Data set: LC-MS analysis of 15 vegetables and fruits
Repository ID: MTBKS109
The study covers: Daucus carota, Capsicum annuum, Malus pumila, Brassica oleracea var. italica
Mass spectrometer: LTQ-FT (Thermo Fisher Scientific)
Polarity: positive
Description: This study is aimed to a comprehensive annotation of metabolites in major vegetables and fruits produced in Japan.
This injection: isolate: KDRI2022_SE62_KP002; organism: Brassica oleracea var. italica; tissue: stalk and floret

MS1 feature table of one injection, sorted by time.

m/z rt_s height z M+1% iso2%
303.050 2410 2.1e5 - - -
465.102 2410 1.9e5 - - -
1237.309 2410 1.5e5 1 68 -
353.144 2419 2.8e5 1 15 -
531.110 2422 2.7e5 1 20 -
370.170 2422 1.6e5 - - -
876.256 2422 1.3e5 1 48 -
693.084 2426 2.5e5 1 35 21
613.124 2426 1.4e5 - - -
641.171 2430 8.3e5 1 31 -
454.233 2430 7.8e5 1 27 5
436.223 2430 4.4e5 1 29 -
846.247 2434 1.4e5 - - -
636.062 2438 2.6e5 1 25 19
773.213 2438 1.4e5 - - -
859.284 2445 1.3e5 1 46 -
324.147 2452 1.3e5 1 15 -
569.320 2458 3.9e5 2 63 -
697.161 2486 1.7e5 1 30 -
440.254 2491 1.8e5 1 26 -
441.102 2495 3.9e5 1 22 -
320.160 2504 2.1e5 - - -
1031.326 2507 1.4e5 - - -
265.143 2511 1.5e5 - - -
737.229 2515 1.5e5 1 36 -
611.160 2518 3.1e7 1 30 8
287.055 2518 1.1e6 1 15 -
449.108 2518 1.1e6 1 24 5
1221.321 2518 4.7e5 1 63 -
1238.344 2518 2.2e5 1 64 -
438.239 2525 1.1e6 1 27 -
641.172 2525 2.0e5 - - -
855.255 2536 3.4e5 1 45 -
949.262 2536 2.7e5 1 43 -
399.122 2540 2.5e6 1 20 3
877.194 2540 4.7e5 1 41 24
496.105 2540 4.6e5 1 22 11
479.079 2540 4.5e5 1 22 9
237.069 2540 2.3e5 1 13 -
707.218 2542 2.7e5 1 33 -
